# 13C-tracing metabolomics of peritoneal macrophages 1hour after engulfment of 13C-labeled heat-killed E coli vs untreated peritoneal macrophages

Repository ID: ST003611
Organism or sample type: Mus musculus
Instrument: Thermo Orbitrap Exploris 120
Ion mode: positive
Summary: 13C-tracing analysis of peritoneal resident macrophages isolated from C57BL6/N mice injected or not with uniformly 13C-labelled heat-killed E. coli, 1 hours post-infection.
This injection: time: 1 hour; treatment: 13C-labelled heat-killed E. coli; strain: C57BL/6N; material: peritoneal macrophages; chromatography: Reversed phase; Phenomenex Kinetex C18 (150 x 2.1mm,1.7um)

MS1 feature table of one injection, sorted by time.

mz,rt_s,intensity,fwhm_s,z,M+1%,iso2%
176.013,235,2.8e5,15,-,-,-
193.930,235,1.3e5,9,-,-,-
316.891,235,1.2e5,4,-,-,-
102.553,235,6.5e4,1,-,-,-
115.979,235,6.4e4,1,-,-,-
235.960,235,1.2e5,4,-,-,-
101.011,235,1.0e5,2,-,-,-
114.961,235,8.5e4,2,-,-,-
118.029,235,7.5e4,2,-,-,-
171.034,235,5.9e4,11,-,-,-
82.022,236,1.4e5,5,-,-,-
97.969,236,9.4e4,4,-,-,-
199.000,236,8.8e4,2,-,-,-
74.032,236,6.6e4,2,-,-,-
119.029,236,2.4e5,3,-,-,-
83.517,236,7.4e4,8,-,-,-
102.092,236,7.2e4,5,-,-,-
98.016,236,1.6e5,2,-,-,-
163.990,236,1.4e5,2,-,-,-
154.986,237,1.1e5,2,-,-,-
72.937,237,8.2e4,3,-,-,-
143.959,237,1.5e5,2,-,-,-
441.189,237,9.1e4,6,-,-,-
199.181,237,7.5e4,4,-,-,-
103.009,237,6.4e4,2,-,-,-
233.470,237,6.2e4,3,-,-,-
163.965,237,6.0e4,7,-,-,-
130.533,237,1.1e6,4,-,-,-
131.534,237,9.0e5,4,-,-,-
141.983,237,2.9e5,4,-,-,-
101.012,237,1.3e5,5,-,-,-
252.973,237,7.5e4,1,-,-,-
68.993,237,9.4e5,1,-,-,-
202.509,238,8.1e4,5,-,-,-
161.050,238,6.9e4,4,-,-,-
77.999,238,1.2e6,3,-,-,-
114.022,238,8.3e4,3,-,-,-
145.985,238,8.0e4,4,-,-,-
154.979,238,6.3e4,5,-,-,-
190.967,238,6.2e4,5,-,-,-
90.507,238,9.1e5,2,-,-,-
98.016,238,1.4e5,3,-,-,-
67.996,238,6.5e4,4,-,-,-
96.011,239,9.1e4,3,-,-,-
113.967,239,8.1e4,2,-,-,-
120.026,239,8.1e4,3,-,-,-
111.522,239,8.6e5,2,-,-,-
186.956,239,7.8e5,5,-,-,-
68.994,239,7.3e5,6,-,-,-
117.026,240,6.5e4,3,-,-,-
158.993,240,6.5e4,4,-,-,-
94.546,240,1.6e5,5,-,-,-
162.998,240,1.0e5,4,-,-,-
200.991,240,6.8e4,4,-,-,-
186.956,240,9.7e5,2,-,-,-
159.006,240,6.5e4,8,-,-,-
118.528,241,1.1e6,7,-,-,-
101.012,241,6.8e4,4,-,-,-
131.035,241,6.2e4,4,-,-,-
77.999,241,7.2e5,8,-,-,-
90.507,241,6.3e5,2,-,-,-
159.969,242,1.1e6,1,-,-,-
227.983,242,1.8e5,18,-,-,-
217.998,242,1.6e5,16,-,-,-
190.993,243,1.1e5,21,-,-,-
98.016,243,7.5e4,4,-,-,-
199.988,243,1.3e6,9,-,-,-
159.969,243,9.5e5,1,-,-,-
186.956,244,1.2e6,5,1,5,-
100.510,244,9.5e5,2,-,-,-
94.546,244,1.5e5,7,-,-,-
85.076,244,1.0e5,2,-,-,-
181.996,244,9.5e4,4,-,-,-
197.992,244,9.3e4,14,-,-,-
111.039,244,5.6e5,5,-,-,-
110.018,244,1.8e5,2,-,-,-
190.004,244,6.9e4,18,-,-,-
294.863,245,1.1e5,18,-,-,-
200.991,245,7.8e4,9,-,-,-
115.964,245,4.0e5,5,-,-,-
303.884,245,6.7e4,16,-,-,-
167.013,245,5.0e5,2,-,-,-
112.520,246,1.6e5,5,-,-,-
159.965,246,1.4e5,19,-,-,-
201.008,246,1.0e5,18,-,-,-
156.991,248,3.2e5,1,-,-,-
171.993,248,8.6e5,28,1,4,-
159.962,248,9.2e4,20,-,-,-
181.996,248,8.2e4,7,-,-,-
91.505,249,1.4e5,14,-,-,-
111.039,250,3.8e5,12,-,-,-
115.964,250,3.0e5,13,-,-,-
156.991,250,2.7e5,7,-,-,-
100.510,251,6.8e5,2,-,-,-
98.514,251,1.0e5,5,-,-,-
94.547,251,7.0e4,5,-,-,-
100.510,253,6.6e5,3,-,-,-
112.520,254,1.0e5,4,-,-,-
159.969,257,4.5e5,2,-,-,-
112.520,258,7.8e4,2,-,-,-
112.520,260,7.7e4,2,-,-,-
83.038,260,1.2e5,3,-,-,-
112.520,261,7.4e4,3,-,-,-
99.513,262,1.3e6,1,-,-,-
82.537,263,1.2e6,2,-,-,-
83.038,263,1.2e5,3,-,-,-
112.520,264,6.5e4,2,-,-,-
100.510,264,5.6e5,24,-,-,-
83.038,268,1.2e5,4,-,-,-
202.078,269,1.1e6,10,-,-,-
82.537,270,1.3e6,7,-,-,-
83.038,271,1.2e5,8,-,-,-
90.527,272,6.7e4,1,-,-,-
99.512,275,1.3e6,3,-,-,-
81.521,276,1.3e6,2,-,-,-
82.537,276,1.2e6,4,-,-,-
110.020,277,1.2e6,3,-,-,-
81.521,279,1.2e6,2,-,-,-
83.038,280,1.3e5,2,-,-,-
81.521,282,1.2e6,2,-,-,-
81.521,283,1.2e6,2,-,-,-
99.513,284,1.3e6,1,-,-,-
70.013,284,6.3e5,22,-,-,-
202.078,285,1.1e6,17,-,-,-
110.522,285,8.8e4,4,-,-,-
81.521,285,1.1e6,4,-,-,-
82.537,287,1.1e6,2,-,-,-
90.009,288,9.8e4,6,-,-,-
79.018,288,1.0e6,28,-,-,-
81.521,288,1.2e6,1,-,-,-
100.510,289,5.2e5,6,-,-,-
110.522,289,8.1e4,2,-,-,-
82.537,292,1.2e6,3,-,-,-
82.537,294,1.2e6,3,-,-,-
83.038,295,1.1e5,3,-,-,-
110.522,295,7.9e4,6,-,-,-
110.522,297,7.0e4,2,-,-,-
82.537,298,1.2e6,3,-,-,-
202.078,298,1.0e6,5,-,-,-
81.521,298,1.2e6,1,-,-,-
